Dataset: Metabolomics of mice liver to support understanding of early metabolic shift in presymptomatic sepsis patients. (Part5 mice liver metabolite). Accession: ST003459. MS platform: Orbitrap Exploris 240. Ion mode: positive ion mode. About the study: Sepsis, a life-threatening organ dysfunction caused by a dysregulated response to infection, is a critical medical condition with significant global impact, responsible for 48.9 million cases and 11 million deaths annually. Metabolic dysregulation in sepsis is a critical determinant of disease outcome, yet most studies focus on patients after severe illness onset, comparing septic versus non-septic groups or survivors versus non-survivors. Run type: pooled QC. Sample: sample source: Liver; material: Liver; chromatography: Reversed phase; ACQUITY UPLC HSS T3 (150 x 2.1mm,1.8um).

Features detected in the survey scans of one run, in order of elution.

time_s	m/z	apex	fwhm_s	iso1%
74	154.134	4.9e5	3	-
74	284.107	3.8e5	3	-
74	294.148	3.8e5	3	-
74	382.043	3.0e5	3	-
74	305.182	2.4e5	3	-
74	144.066	2.3e5	4	-
74	109.028	2.1e5	3	-
74	295.011	1.4e5	3	-
74	106.086	1.4e5	3	-
74	86.032	1.3e5	3	-
74	207.098	6.8e5	3	-
74	407.076	4.2e5	3	-
74	250.122	2.8e5	5	-
74	415.053	2.7e5	3	-
74	355.032	2.4e5	3	-
74	391.102	2.2e5	3	-
74	69.034	1.9e5	5	-
74	405.050	1.5e5	3	-
74	132.102	1.4e5	5	-
75	162.112	4.1e5	2	-
75	85.028	1.0e6	4	-
75	175.058	8.1e5	3	-
75	161.128	3.9e5	3	-
75	144.102	2.2e5	2	-
75	122.027	1.4e5	3	-
75	90.091	1.4e5	4	-
76	289.162	2.2e5	5	-
76	244.093	2.0e5	5	-
76	99.044	1.7e5	7	-
77	257.147	6.9e5	2	-
77	156.042	3.2e5	4	-
77	140.068	2.4e5	4	-
78	237.181	7.3e5	3	-
78	89.964	5.8e5	9	-
78	219.170	1.3e5	3	-
78	166.053	8.5e5	3	-
78	233.063	5.0e5	5	-
78	159.076	4.5e5	4	-
78	176.103	3.5e5	3	-
78	210.097	3.3e5	4	-
78	360.150	2.6e5	3	-
78	228.108	2.3e5	3	-
78	249.037	2.2e5	6	-
78	175.083	1.2e5	2	-
79	118.061	4.2e5	3	-
79	262.103	2.9e5	5	-
79	363.235	2.8e5	3	-
79	146.081	2.5e5	3	-
79	189.016	1.8e5	3	-
79	118.943	1.6e5	15	-
79	186.087	1.5e5	3	-
79	250.985	1.4e5	3	-
80	168.087	8.1e5	3	-
80	73.969	3.7e5	32	-
80	150.076	2.6e5	3	-
80	133.050	1.9e5	3	-
80	259.086	1.7e5	2	-
80	260.053	1.3e6	3	-
80	186.076	1.2e6	3	9
80	222.097	9.9e5	3	-
80	177.087	5.9e5	3	-
80	184.073	5.1e5	5	-
80	147.076	4.5e5	3	-
80	168.066	4.1e5	3	-
80	201.087	1.5e5	3	-
80	286.961	1.5e5	2	-
82	170.092	4.6e5	3	-
82	69.034	4.5e5	3	-
82	276.167	4.4e5	3	-
82	159.051	3.7e5	3	-
82	370.074	3.5e5	3	-
82	303.177	1.9e5	2	-
82	192.980	4.5e5	5	-
82	144.102	3.4e5	2	-
82	181.033	1.9e5	4	-
83	114.055	3.3e5	4	-
83	168.044	2.1e5	3	-
83	68.130	1.5e5	3	-
83	66.116	1.4e5	3	-
83	66.115	1.2e5	3	-
84	323.217	1.4e6	2	-
84	163.110	9.5e5	3	-
84	69.137	9.0e5	3	-
84	172.166	8.7e5	3	-
84	111.148	6.6e5	3	-
84	203.086	5.2e5	4	-
84	191.102	2.8e5	3	-
84	275.135	2.7e5	3	-
84	279.191	2.5e5	3	-
84	158.096	1.5e5	20	-
84	85.028	1.0e6	3	-
84	69.045	5.9e5	7	-
84	313.310	2.6e5	267	-
84	129.066	2.3e5	5	-
84	560.078	2.0e5	5	-
84	257.247	1.9e5	288	-
84	118.943	1.7e5	14	-
85	188.176	6.2e5	3	-
85	89.964	6.1e5	7	-
85	119.959	1.6e5	53	-
86	120.102	8.9e5	2	-
86	138.055	6.1e5	2	-
86	235.092	3.2e5	5	-
86	177.087	2.3e5	2	-
86	146.165	1.5e5	9	-
86	247.042	1.5e5	2	-
86	304.162	7.7e5	3	14
86	76.076	2.5e5	3	-
86	70.064	2.2e5	2	-
87	325.113	1.2e6	5	16
87	365.105	9.9e5	5	14
87	381.079	4.1e5	3	-
87	278.128	3.7e5	3	-
87	114.091	3.3e5	15	9
87	221.113	2.6e5	3	-
87	145.050	1.8e5	5	-
88	222.097	6.4e5	5	-
88	71.068	6.0e5	3	-
88	161.092	5.9e5	3	-
88	144.066	5.8e5	4	-
88	116.065	4.8e5	3	-
88	205.082	1.9e5	3	-
88	116.078	1.8e5	3	-
88	98.060	1.7e5	3	-
88	586.195	1.5e5	5	-
88	215.995	6.1e5	3	-
88	116.076	4.8e5	3	-
88	116.066	4.8e5	3	-
88	116.075	3.8e5	3	-
88	118.075	3.1e5	3	-
88	285.053	2.8e5	3	-
88	116.063	2.5e5	3	-
88	210.089	1.6e5	3	-
89	175.071	1.5e5	3	-
90	120.066	2.6e5	3	-
90	249.063	1.5e5	2	-
90	168.066	9.9e5	3	-
90	173.042	5.3e5	3	-
90	260.053	4.2e5	4	10
90	126.055	3.1e5	4	-
90	168.087	3.0e5	3	-
90	465.169	2.7e5	2	-
90	150.076	1.9e5	3	-
91	176.128	7.4e5	3	-
91	89.964	5.7e5	8	-
91	69.045	5.3e5	7	-
92	286.115	2.4e5	2	-
92	192.123	1.7e5	3	-
92	224.113	1.2e5	3	-
93	147.076	1.0e6	3	-
93	133.074	5.7e5	3	-
93	345.078	3.4e5	2	-
93	102.055	3.3e5	3	-
93	218.150	3.2e5	2	-
93	252.144	3.1e5	3	-
93	88.022	2.5e5	3	-
93	186.112	2.3e5	3	-
93	97.028	2.3e5	2	-
93	489.115	2.1e5	2	-
93	134.961	1.8e5	20	-
93	177.956	1.7e5	22	-
93	191.103	1.0e6	3	-
93	219.098	9.0e5	2	-
93	201.087	9.0e5	3	-
93	100.076	7.7e5	3	-
93	249.108	7.7e5	2	-
93	143.082	7.0e5	3	-
93	87.044	7.0e5	3	-
93	276.119	6.0e5	2	-
93	157.061	5.8e5	2	-
93	244.166	5.8e5	2	-
93	162.956	5.4e5	3	-
93	317.193	4.7e5	2	-
93	162.076	4.1e5	3	-
93	218.113	4.0e5	3	-
93	200.103	2.8e5	3	-
93	298.151	2.7e5	2	-
93	188.128	2.7e5	3	-
93	148.060	2.6e5	3	-
93	203.103	2.3e5	3	-
93	172.992	2.1e5	27	-
93	163.940	2.0e5	5	-
93	387.145	1.9e5	2	-
93	161.092	1.5e5	3	-
93	306.130	1.5e5	2	-
93	250.086	1.5e5	4	-
93	127.050	1.3e5	3	-
93	173.092	1.2e5	2	-
93	90.971	1.2e5	5	-
94	244.129	1.6e5	2	-
94	260.197	1.2e5	2	-
95	255.145	7.2e5	3	12
95	210.061	5.3e5	3	-
95	114.066	2.5e5	9	-
95	169.097	1.5e5	3	-
95	215.016	1.4e5	3	-
95	193.064	1.5e5	3	-
96	237.090	1.3e5	3	-
97	277.103	5.8e5	4	9
97	132.102	5.3e5	3	8
